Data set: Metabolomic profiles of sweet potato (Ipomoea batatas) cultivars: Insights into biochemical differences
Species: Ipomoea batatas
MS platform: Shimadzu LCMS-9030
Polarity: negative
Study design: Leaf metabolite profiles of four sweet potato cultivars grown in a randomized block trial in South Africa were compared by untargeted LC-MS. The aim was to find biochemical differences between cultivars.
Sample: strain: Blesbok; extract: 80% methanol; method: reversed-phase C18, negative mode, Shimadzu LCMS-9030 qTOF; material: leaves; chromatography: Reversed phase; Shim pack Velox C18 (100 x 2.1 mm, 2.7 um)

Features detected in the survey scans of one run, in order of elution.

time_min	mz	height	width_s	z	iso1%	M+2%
5.61	447.135	2.3e3	7	1	26	-
5.61	797.419	1.3e3	5	-	-	-
5.64	447.245	9.4e2	3	-	-	-
5.65	307.192	9.6e2	6	-	-	-
5.66	555.261	1.1e3	5	-	-	-
5.68	311.223	1.9e3	6	1	20	-
5.68	233.155	1.8e3	5	-	-	-
5.69	629.227	1.4e3	6	-	-	-
5.71	360.276	1.6e3	5	-	-	-
5.72	717.293	2.0e3	10	-	-	-
5.75	588.291	1.5e3	5	-	-	-
5.76	587.287	3.2e3	7	-	-	-
5.76	632.281	2.2e3	6	-	-	-
5.77	431.245	2.1e3	6	1	37	-
5.78	221.155	1.2e3	5	-	-	-
5.80	433.260	1.2e3	5	-	-	-
5.80	126.905	1.8e3	85	-	-	-
5.87	461.232	2.4e3	10	1	30	-
5.89	531.282	1.9e3	5	1	35	-
5.90	112.985	9.7e2	21	-	-	-
5.90	707.352	3.0e3	5	1	36	-
5.93	315.254	1.6e3	6	-	-	-
5.93	353.178	9.8e2	11	-	-	-
5.94	269.131	1.3e3	7	-	-	-
5.95	695.351	1.7e3	6	-	-	-
5.99	275.202	1.3e3	6	-	-	-
6.00	295.219	2.3e3	6	-	-	-
6.01	741.148	1.8e3	4	-	-	-
6.01	673.217	1.1e3	12	-	-	-
6.01	393.138	2.4e3	5	1	42	50
6.01	429.187	2.4e3	6	1	24	-
6.03	549.238	1.1e3	8	-	-	-
6.04	709.323	1.2e3	6	-	-	-
6.04	529.247	9.8e2	7	-	-	-
6.05	293.315	1.7e3	6	-	-	-
6.06	465.250	1.3e3	8	-	-	-
6.06	292.200	1.2e3	6	-	-	-
6.06	329.189	9.9e2	7	-	-	-
6.07	883.421	1.3e3	8	-	-	-
6.07	293.328	1.3e3	3	-	-	-
6.07	673.346	1.2e3	5	-	-	-
6.07	494.285	2.4e3	5	1	24	-
6.08	575.309	9.5e2	6	-	-	-
6.09	464.274	2.7e3	6	1	25	-
6.10	250.145	2.8e3	6	-	-	-
6.10	627.211	1.8e3	5	-	-	-
6.11	719.223	3.0e3	5	1	64	38
6.11	315.254	1.4e3	6	-	-	-
6.12	628.214	1.1e3	6	-	-	-
6.13	117.928	9.8e2	15	-	-	-
6.13	341.179	9.7e2	5	-	-	-
6.15	263.165	1.0e3	5	-	-	-
6.17	463.248	1.8e3	7	1	32	-
6.17	461.233	1.2e3	7	-	-	-
6.17	144.923	9.2e2	27	-	-	-
6.18	547.268	2.4e3	2	1	44	50
6.18	545.298	2.3e3	3	1	35	-
6.20	793.450	1.4e3	1	-	-	-
6.20	675.633	9.6e2	1	-	-	-
6.20	724.328	2.0e3	7	-	-	-
6.20	724.037	1.4e3	6	-	-	-
6.20	677.166	9.6e2	3	-	-	-
6.20	724.805	9.5e2	5	-	-	-
6.20	715.446	9.3e2	2	-	-	-
6.21	808.482	1.4e3	2	-	-	-
6.21	724.164	3.0e3	5	-	-	-
6.21	774.286	1.3e3	14	-	-	-
6.21	775.345	1.3e3	15	-	-	-
6.21	713.455	1.1e3	1	-	-	-
6.21	677.129	1.0e3	4	-	-	-
6.22	722.842	2.6e3	6	-	-	-
6.22	724.201	2.2e3	8	-	-	-
6.22	722.462	2.2e3	4	-	-	-
6.22	724.105	2.2e3	4	-	-	-
6.22	723.942	1.5e3	2	-	-	-
6.22	724.867	1.5e3	6	1	33	-
6.22	712.513	1.3e3	2	-	-	-
6.22	808.491	1.3e3	2	-	-	-
6.22	725.496	1.1e3	5	2	50	-
6.22	765.392	2.5e3	13	-	-	-
6.22	740.364	1.2e3	12	-	-	-
6.22	725.535	1.1e3	5	-	-	-
6.22	676.952	1.1e3	2	-	-	-
6.22	712.554	1.1e3	2	-	-	-
6.22	792.363	9.3e2	13	-	-	-
6.22	722.935	2.0e3	6	-	-	-
6.22	718.279	9.7e2	3	-	-	-
6.23	721.800	3.7e3	9	2	130	-
6.23	397.044	1.9e3	5	-	-	-
6.23	721.772	1.6e3	7	-	-	-
6.23	718.554	1.0e3	2	-	-	-
6.23	677.074	1.0e3	2	-	-	-
6.23	718.068	9.7e2	2	-	-	-
6.23	722.875	2.9e3	6	1	60	-
6.23	712.490	2.6e3	3	1	67	32
6.23	676.116	1.6e3	3	-	-	-
6.23	724.907	1.2e3	6	-	-	-
6.23	676.941	1.0e3	3	-	-	-
6.23	724.738	9.8e2	6	1	60	65
6.23	721.867	3.4e3	5	-	-	-
